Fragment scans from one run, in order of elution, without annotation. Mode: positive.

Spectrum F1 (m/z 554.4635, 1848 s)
m/z (Th)|int
133.082|16
257.249|26
281.090|15
283.023|18
283.264|63
284.262|46
299.053|21
299.248|27
301.270|100
302.272|31
345.292|37
355.083|20
363.313|17
371.212|17
372.118|15
377.274|14
403.344|60
411.352|31
415.262|32
421.350|14
473.335|19
498.240|16
521.336|26
537.428|78
551.351|20
551.615|92
552.399|44
552.582|51

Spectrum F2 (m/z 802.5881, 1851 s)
m/z (Th)|int
101.049|2
283.028|2
283.263|100
284.263|37
285.265|9
287.099|3
291.224|2
295.678|2
307.236|3
307.732|3
321.242|2
337.836|2
338.097|2
350.248|3
351.741|4
357.238|2
395.786|2
415.330|4
417.300|2
418.132|2
441.284|5
486.316|2
631.480|2
785.560|15
786.204|2
786.574|11
787.572|9
802.586|53

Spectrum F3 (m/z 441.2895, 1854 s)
m/z (Th)|int
95.078|9
105.068|4
127.041|4
129.065|4
253.131|11
262.224|5
268.159|4
271.248|3
274.235|4
275.165|4
299.152|6
301.174|4
314.142|5
324.085|26
325.089|5
329.157|12
357.142|16
358.150|5
365.302|3
385.225|95
386.223|15
399.231|4
407.257|5
407.349|10
421.297|8
439.328|9
439.512|4
441.291|100

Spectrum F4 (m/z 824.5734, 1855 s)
m/z (Th)|int
101.056|42
113.085|42
130.038|38
133.089|34
256.166|48
284.706|43
285.790|34
291.707|37
292.723|33
293.703|34
299.718|34
309.284|100
311.286|37
314.744|43
315.238|79
320.222|32
336.116|33
336.765|62
378.266|40
409.320|42
423.308|53
424.295|54
438.726|32
474.276|34
761.460|32
808.544|75
809.546|67
819.568|37

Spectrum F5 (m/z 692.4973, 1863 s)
m/z (Th)|int
107.086|3
130.042|3
309.276|100
310.281|24
311.272|8
317.712|3
325.270|2
343.247|2
392.767|2
397.109|4
453.198|2
621.374|2
675.461|38
676.456|15
677.445|7
678.453|3
680.421|2
689.517|3
690.501|2

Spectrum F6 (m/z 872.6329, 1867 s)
m/z (Th)|int
98.098|9
101.059|11
110.034|13
113.057|12
151.150|12
263.244|11
276.127|10
309.275|100
310.276|77
311.286|24
316.726|11
368.272|11
374.437|9
389.305|9
405.262|9
413.301|12
419.245|10
421.332|12
455.504|13
477.233|10
479.283|11
497.381|9
563.475|9
616.466|10
800.562|11
821.650|11
823.568|9
856.595|11

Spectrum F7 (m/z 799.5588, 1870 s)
m/z (Th)|int
113.066|24
115.078|22
117.083|39
130.031|19
131.068|25
133.085|44
265.179|23
295.692|32
296.209|19
309.193|30
311.293|49
313.295|22
314.314|28
319.757|19
336.736|20
350.797|26
351.903|20
353.211|43
357.351|21
366.279|22
409.330|33
415.191|25
441.300|26
759.930|19
783.564|34
791.534|20
792.061|22
799.557|100

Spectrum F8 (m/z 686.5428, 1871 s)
m/z (Th)|int
105.066|1
117.090|1
118.083|1
261.252|1
269.702|1
270.025|1
278.218|1
283.264|1
299.736|1
301.272|2
302.279|1
307.269|1
309.194|1
345.295|1
391.242|1
409.325|1
487.307|1
495.411|1
503.288|1
521.400|1
539.417|2
544.326|1
607.468|1
648.414|1
665.541|1
669.511|2
684.558|2
686.539|100

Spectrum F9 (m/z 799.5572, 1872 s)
m/z (Th)|int
97.064|15
117.089|20
133.094|14
296.194|16
311.302|27
313.304|48
317.701|17
326.234|20
327.197|15
342.273|17
357.337|18
365.306|17
377.217|15
385.801|21
403.256|15
409.345|17
415.192|24
418.136|17
423.310|17
457.313|17
461.253|16
465.371|16
486.332|15
716.431|14
731.511|15
791.549|43
792.033|16
799.547|100

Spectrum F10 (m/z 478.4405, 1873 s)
m/z (Th)|int
94.071|13
96.084|14
101.058|11
113.017|11
117.084|25
135.112|12
137.129|12
215.044|11
275.186|12
281.169|14
295.146|11
302.177|11
308.172|13
313.311|100
314.321|44
365.417|11
377.311|12
387.424|12
415.303|11
418.139|18
436.432|11
439.131|24
443.255|13
444.236|18
445.465|16
459.282|16
460.290|18
461.367|13

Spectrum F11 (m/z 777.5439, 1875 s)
m/z (Th)|int
117.090|9
133.083|24
307.279|12
309.198|16
309.276|27
310.282|9
313.307|23
316.110|14
317.688|23
322.235|9
331.169|10
341.771|23
342.275|16
357.337|31
358.334|11
370.249|13
385.804|22
397.240|15
477.303|11
612.503|12
656.922|9
679.445|9
769.016|26
769.533|47
770.022|17
770.509|20
772.010|11
777.544|100

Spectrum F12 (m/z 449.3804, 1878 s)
m/z (Th)|int
99.040|9
121.095|8
124.046|12
139.077|12
141.122|9
149.129|9
273.174|11
277.189|9
283.259|100
305.235|8
326.282|8
332.287|9
333.242|8
339.249|10
371.149|15
373.072|11
381.314|10
385.292|9
388.230|12
389.406|10
393.361|11
399.321|46
404.287|14
417.333|19
418.360|8
431.344|9
435.336|20
447.330|35

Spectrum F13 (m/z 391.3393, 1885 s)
m/z (Th)|int
101.059|5
107.078|8
108.045|6
116.044|3
118.077|6
123.110|7
255.227|6
271.224|6
281.699|3
281.858|3
282.961|3
283.259|100
284.263|29
285.266|6
285.348|6
287.159|5
297.251|4
314.799|6
317.236|6
338.272|5
346.237|4
355.262|12
356.064|4
359.292|6
361.228|4
362.184|4
389.247|12
389.383|6

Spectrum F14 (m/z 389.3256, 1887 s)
m/z (Th)|int
96.042|3
99.083|5
108.045|5
111.137|5
125.066|5
237.000|5
272.274|4
281.287|4
283.263|100
284.274|19
285.271|3
291.232|3
297.238|5
312.367|5
313.265|10
328.139|3
335.309|3
353.268|4
355.065|3
355.276|6
356.287|6
357.304|5
370.304|4
371.248|6
372.240|3
379.239|2
387.258|4
387.348|3

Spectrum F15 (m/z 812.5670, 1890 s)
m/z (Th)|int
92.055|33
95.079|54
97.099|61
109.099|70
263.193|36
273.163|72
290.206|36
313.185|38
332.214|33
339.314|59
354.785|39
355.219|33
358.272|39
366.741|43
383.345|49
384.353|56
388.275|36
390.238|33
397.235|33
406.345|34
449.292|35
506.337|39
563.388|51
621.407|47
777.457|41
778.482|100
804.547|61
812.570|96

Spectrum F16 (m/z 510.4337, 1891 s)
m/z (Th)|int
89.058|4
109.100|6
127.082|6
133.090|15
147.159|5
259.197|5
279.177|7
283.170|16
285.277|29
297.199|5
301.270|4
327.200|14
329.298|9
339.102|6
373.121|10
379.258|4
394.360|5
435.393|13
439.389|6
455.381|5
471.093|6
475.437|6
476.387|8
493.396|36
495.373|6
508.339|16
508.577|100
508.782|4

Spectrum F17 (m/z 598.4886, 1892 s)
m/z (Th)|int
95.083|1
97.095|1
111.113|1
117.088|3
125.129|1
131.100|1
133.088|1
257.249|2
265.161|1
283.172|1
301.271|11
302.279|2
323.213|2
324.207|1
345.292|1
411.357|11
412.366|3
415.236|1
433.348|1
451.365|3
491.386|1
509.409|1
581.476|1
598.487|100

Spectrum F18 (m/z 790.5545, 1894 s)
m/z (Th)|int
109.107|8
111.115|11
133.091|12
294.705|8
296.205|12
301.716|7
307.261|17
309.865|7
317.114|9
317.707|11
318.204|7
332.772|11
339.325|7
376.782|8
385.273|7
397.263|13
415.240|9
436.765|8
465.361|9
503.328|8
569.356|8
656.902|8
723.438|7
724.575|7
726.563|8
782.018|24
782.528|12
790.547|100

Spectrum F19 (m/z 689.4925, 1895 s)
m/z (Th)|int
113.054|15
117.096|18
133.087|59
265.159|26
269.279|13
283.176|20
295.696|13
309.194|30
313.310|48
314.312|19
341.778|32
342.271|17
353.218|29
357.144|18
357.333|58
358.334|15
363.792|22
385.802|14
421.287|15
617.410|18
635.411|22
653.419|15
680.986|56
681.468|40
681.969|17
686.558|16
687.538|39
689.491|100

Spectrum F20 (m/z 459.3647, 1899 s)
m/z (Th)|int
91.056|5
95.082|6
101.077|4
109.097|6
125.133|3
147.079|3
289.095|19
290.101|6
291.122|3
299.261|3
309.276|100
310.277|40
315.176|5
345.152|7
358.299|4
374.125|4
385.216|4
386.238|4
395.285|4
401.218|54
402.227|22
403.222|5
412.322|3
414.306|4
422.318|3
425.334|4
441.307|8
457.311|25

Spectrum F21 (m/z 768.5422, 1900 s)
m/z (Th)|int
95.082|14
97.097|9
111.116|19
113.066|7
117.092|8
121.098|7
130.042|7
133.086|36
283.184|8
295.692|11
309.199|7
316.124|9
339.326|21
340.327|9
353.216|12
354.780|12
376.795|10
383.350|15
384.349|8
397.240|11
427.358|9
449.792|9
691.484|9
760.020|29
760.534|21
761.029|13
766.578|29
768.537|100

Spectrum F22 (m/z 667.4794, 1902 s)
m/z (Th)|int
117.087|46
133.085|99
177.114|17
265.169|28
274.174|24
276.149|18
283.261|39
309.190|38
313.306|100
314.315|21
319.770|30
327.195|19
341.778|22
342.273|27
353.215|30
357.336|74
358.339|23
363.787|31
371.224|21
377.210|20
397.245|28
546.845|19
547.334|20
635.374|17
658.973|41
659.464|61
659.972|27
667.477|68

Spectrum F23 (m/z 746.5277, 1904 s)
m/z (Th)|int
95.078|14
111.113|10
113.058|10
117.092|12
133.088|19
287.687|7
295.295|7
307.261|9
309.191|17
339.323|19
340.322|13
354.781|13
372.223|7
376.793|10
377.295|7
383.345|30
393.207|14
398.266|7
398.829|13
427.373|8
547.339|12
612.866|7
738.019|22
738.504|24
739.018|12
739.529|8
744.572|21
746.537|100

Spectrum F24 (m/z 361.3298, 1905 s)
m/z (Th)|int
89.054|21
97.096|8
117.087|7
133.090|6
147.105|6
174.143|5
257.242|7
275.251|10
283.235|8
285.267|5
294.249|6
303.185|5
304.287|3
315.291|100
315.884|3
321.264|3
325.244|5
325.736|4
328.120|4
343.307|5
344.286|5
344.373|4
347.058|3
347.315|19
347.767|4
348.338|6
355.178|4
359.138|4

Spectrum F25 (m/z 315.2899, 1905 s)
m/z (Th)|int
89.054|28
95.084|5
97.058|19
159.070|17
253.834|13
254.093|20
258.161|25
282.893|9
283.156|10
283.930|5
284.089|100
297.276|18
299.807|6
303.087|23
313.008|4

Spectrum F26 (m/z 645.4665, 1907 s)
m/z (Th)|int
111.116|15
117.087|32
133.085|100
265.161|67
283.179|16
295.689|13
309.196|29
313.310|91
314.307|15
319.765|17
327.198|21
341.774|33
353.215|30
357.335|81
358.344|21
364.294|15
385.815|16
397.243|28
401.362|16
459.275|18
463.391|17
507.442|14
516.317|23
524.819|17
635.386|16
636.949|33
637.457|32
645.472|39

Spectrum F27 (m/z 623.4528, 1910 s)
m/z (Th)|int
97.092|17
117.086|40
133.084|93
265.164|21
299.722|21
300.218|17
309.188|27
310.189|14
313.308|100
314.312|21
327.196|31
341.771|16
342.763|15
353.217|61
357.337|69
363.785|21
364.283|14
397.243|35
463.388|14
485.290|15
502.794|23
503.311|28
529.309|19
547.358|16
608.390|21
615.931|18
621.420|22
623.448|37

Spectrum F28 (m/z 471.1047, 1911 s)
m/z (Th)|int
101.074|2
105.933|2
109.101|2
116.053|21
125.146|3
128.141|3
151.059|2
156.142|3
283.181|3
284.031|2
284.204|2
286.035|8
286.939|2
288.023|3
289.112|3
305.257|3
307.036|2
309.257|3
395.144|5
396.257|2
423.364|2
433.388|2
434.840|2
453.284|2
454.343|4
455.402|3
469.345|6
471.103|100

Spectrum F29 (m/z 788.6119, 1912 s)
m/z (Th)|int
113.064|3
116.046|2
117.100|2
125.130|2
133.085|3
147.053|2
301.260|5
302.297|2
313.281|2
314.964|2
335.831|2
341.760|2
395.376|2
406.766|2
447.269|2
569.336|2
583.440|3
617.417|2
624.948|2
625.925|3
626.418|2
631.365|2
655.372|2
672.043|3
681.500|2
755.618|2
768.322|2
788.612|100

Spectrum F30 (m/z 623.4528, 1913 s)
m/z (Th)|int
117.092|38
133.087|100
265.163|38
269.285|26
283.175|23
309.195|31
311.255|16
313.308|81
314.316|18
327.198|14
341.770|18
353.221|35
354.227|14
357.331|51
358.334|12
371.231|12
397.235|24
441.263|22
463.403|12
485.285|13
494.302|12
503.318|26
547.323|14
591.364|12
614.944|23
615.447|11
621.441|12
623.451|24

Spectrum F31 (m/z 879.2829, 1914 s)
m/z (Th)|int
116.050|8
471.102|41
472.102|18
473.100|100
474.103|24
475.096|6

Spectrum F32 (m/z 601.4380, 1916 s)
m/z (Th)|int
113.059|15
117.090|39
133.084|94
265.164|19
283.177|20
289.247|10
309.194|50
310.194|12
313.307|100
322.244|12
327.196|18
353.219|48
357.329|72
358.332|16
363.787|12
397.250|25
415.256|13
441.271|20
459.282|12
472.286|14
485.308|10
503.300|14
573.376|11
591.378|11
599.460|27

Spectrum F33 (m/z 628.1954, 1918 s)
m/z (Th)|int
265.019|3
267.001|7
268.983|5
281.050|11
282.045|3
283.029|5
285.009|22
286.013|6
287.005|3
297.080|15
298.079|5
299.062|31
300.063|8
301.057|4
355.068|69
356.072|24
357.066|15
359.028|7
371.101|100
372.101|35
373.096|25
374.097|5
429.086|17
430.091|8
431.089|5
445.118|20
446.119|7
447.114|5

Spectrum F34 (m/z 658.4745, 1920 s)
m/z (Th)|int
95.083|41
97.095|26
109.107|21
117.090|37
133.084|100
265.160|44
274.176|42
276.145|17
295.679|23
309.184|51
327.199|19
339.323|92
349.246|18
353.220|36
354.218|17
377.223|18
383.352|80
384.352|19
397.241|36
427.374|16
441.274|24
459.277|23
547.337|19
635.386|15
649.958|36
650.451|45
652.430|34
656.504|41

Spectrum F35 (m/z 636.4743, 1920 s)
m/z (Th)|int
101.057|11
115.083|11
117.087|100
134.112|14
265.166|12
283.251|17
291.212|48
292.214|20
308.234|10
309.224|26
311.292|21
323.218|11
349.263|42
367.277|15
371.228|13
389.251|19
407.290|52
408.304|11
425.307|36
426.301|13
465.341|47
466.348|19
483.351|16
505.335|12
523.384|32
598.454|12
621.453|12
634.432|17

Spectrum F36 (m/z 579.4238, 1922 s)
m/z (Th)|int
89.060|14
97.097|11
117.090|21
133.084|100
177.114|19
265.160|25
269.281|15
283.176|24
299.292|18
309.185|33
313.309|54
314.313|19
333.187|20
353.213|24
357.333|58
371.237|19
397.238|18
450.277|13
479.386|11
485.290|16
547.335|22
548.323|11
564.349|9
577.454|10

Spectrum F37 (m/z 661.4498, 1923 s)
m/z (Th)|int
97.090|36
109.104|52
111.117|36
117.091|45
133.086|100
276.152|33
277.291|42
295.298|30
309.193|32
317.704|23
339.330|43
340.330|56
353.226|23
357.256|23
371.222|30
376.805|27
383.347|85
384.352|49
393.211|35
437.230|31
459.270|32
525.319|24
650.469|34
652.437|23
653.421|28
658.496|36
658.955|29
659.469|44

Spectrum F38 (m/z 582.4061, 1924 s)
m/z (Th)|int
111.118|20
117.086|28
133.085|100
283.174|27
283.255|25
299.297|16
301.261|11
309.190|20
310.194|14
313.309|55
314.304|19
322.241|11
333.186|25
353.225|25
357.342|27
358.347|19
371.233|28
377.216|42
397.237|24
398.252|11
399.245|16
450.772|12
479.385|15
547.331|18
580.542|11

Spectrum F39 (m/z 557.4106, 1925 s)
m/z (Th)|int
113.058|11
117.091|19
133.083|54
134.089|8
177.110|9
265.165|19
283.171|15
298.310|8
309.190|46
311.269|15
313.298|21
314.312|14
327.202|14
331.187|8
333.174|9
343.256|9
357.332|38
358.330|9
371.226|26
377.213|8
397.240|21
457.326|10
459.277|9
468.271|13
485.314|11
547.327|27
554.551|90
555.540|100

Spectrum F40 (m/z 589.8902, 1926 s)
m/z (Th)|int
95.094|38
101.052|65
115.083|44
121.058|73
133.090|100
277.705|67
278.208|44
283.728|45
284.139|40
287.242|47
291.230|58
321.759|43
347.222|47
383.355|37
407.318|39
458.331|38
459.312|39
495.193|38
503.231|41
518.303|53
547.324|39
563.360|45
571.465|42
573.393|47
574.424|48
575.437|40
587.402|72
587.570|53

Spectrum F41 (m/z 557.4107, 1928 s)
m/z (Th)|int
89.054|12
97.097|10
117.092|24
118.090|9
133.084|100
265.161|15
283.170|16
309.188|40
313.303|47
314.307|15
327.193|15
353.212|44
354.223|11
357.333|33
358.342|12
371.224|29
397.245|28
419.359|15
421.243|12
425.326|9
428.270|14
436.773|16
441.257|10
503.306|19
547.334|27
554.549|38
555.549|38
557.416|13

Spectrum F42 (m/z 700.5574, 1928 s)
m/z (Th)|int
117.089|2
133.084|1
265.161|1
270.709|1
277.716|1
301.270|6
302.256|1
309.186|1
317.200|1
477.375|1
495.389|2
535.423|1
697.568|1
697.962|1
700.554|100

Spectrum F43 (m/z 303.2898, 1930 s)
m/z (Th)|int
103.069|67
272.154|100

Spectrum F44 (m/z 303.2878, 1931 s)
m/z (Th)|int
91.051|84
95.080|84
103.069|94
107.066|94
115.049|80
214.939|35
303.286|100

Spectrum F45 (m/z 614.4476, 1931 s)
m/z (Th)|int
97.094|16
109.105|22
111.116|46
131.098|17
133.084|100
265.166|14
309.192|26
327.196|25
339.326|67
353.221|33
371.228|31
383.344|68
397.260|35
412.366|21
415.257|71
416.264|16
425.340|22
445.392|16
480.783|23
481.280|16
485.283|15
503.312|20
547.328|36
590.384|17
591.354|20
595.469|21
605.930|15
612.512|16

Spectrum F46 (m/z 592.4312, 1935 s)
m/z (Th)|int
89.055|32
95.084|54
107.080|21
109.098|37
111.125|47
117.090|27
133.088|100
265.160|55
283.183|69
295.297|31
295.685|43
309.185|69
310.187|24
327.199|25
339.327|58
351.303|31
353.222|54
355.311|27
371.218|23
383.353|51
384.359|21
441.267|30
450.275|33
503.302|50
547.333|46
589.387|36
590.429|49
592.427|29

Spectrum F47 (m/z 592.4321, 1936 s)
m/z (Th)|int
95.079|40
97.099|35
111.119|32
117.087|42
125.140|45
133.084|98
283.167|28
309.185|100
327.197|46
335.243|19
339.324|66
353.217|69
368.107|17
383.338|53
397.254|23
399.945|16
441.278|23
459.279|32
479.235|17
503.295|31
547.345|29
562.347|17
573.346|26
583.446|20
589.394|18
590.464|24

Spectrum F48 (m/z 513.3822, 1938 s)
m/z (Th)|int
89.053|11
97.094|9
133.089|29
291.072|10
309.179|14
311.238|9
313.315|18
327.198|9
328.208|15
355.232|10
358.346|11
377.199|11
384.213|10
403.200|76
403.314|14
404.200|8
405.329|10
417.278|11
425.331|10
441.260|17
443.673|9
459.260|100
460.276|19
471.093|28
473.094|20
503.336|11
504.287|11
511.382|10

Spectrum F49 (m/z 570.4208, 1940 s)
m/z (Th)|int
89.054|20
97.098|29
109.092|26
111.112|44
133.080|60
265.164|22
283.173|30
285.278|55
295.296|29
309.187|27
327.194|37
329.308|86
330.304|37
339.319|38
340.321|17
353.211|20
371.224|100
372.235|16
383.343|32
397.240|24
425.336|39
475.406|18
485.303|23
547.339|24
551.455|43
552.445|20
553.440|16
568.505|17

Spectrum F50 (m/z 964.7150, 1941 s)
m/z (Th)|int
89.055|5
97.095|9
127.144|5
131.066|5
133.084|20
177.110|3
293.274|3
299.721|8
358.330|3
397.227|4
455.314|4
472.178|5
486.283|4
589.535|3
619.376|4
624.153|3
625.305|3
647.455|3
655.409|4
753.567|6
916.460|3
918.070|5
947.872|4
948.682|27
949.697|5
950.711|3
951.655|4
964.715|100

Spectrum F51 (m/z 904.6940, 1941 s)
m/z (Th)|int
143.137|69
277.187|55
284.695|63
289.241|69
299.736|84
307.254|90
315.247|98
322.208|80
325.265|75
344.819|90
368.119|71
407.341|100
413.215|80
464.339|71
481.338|65
517.863|67
537.336|71
542.304|49
577.326|55
579.320|86
580.440|59
603.481|71
606.389|61
617.348|75
652.461|73
854.596|57
871.465|53
889.718|86

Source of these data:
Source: Bacteria (unidentified marine isolate)
MS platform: micrOTOF-Q II
Preparation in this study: Cultures in A1 liquid medium extracted with ethyl acetate; reverse phase C18 LC-MS on micrOTOF-Q II, electrospray positive mode.
Extract: ethyl acetate
Material: bacterial culture extract
Method: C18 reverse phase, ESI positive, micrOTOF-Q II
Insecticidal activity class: C
Medium: A1 liquid medium
Study: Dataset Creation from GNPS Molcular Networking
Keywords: Marine, Bacteria
MassIVE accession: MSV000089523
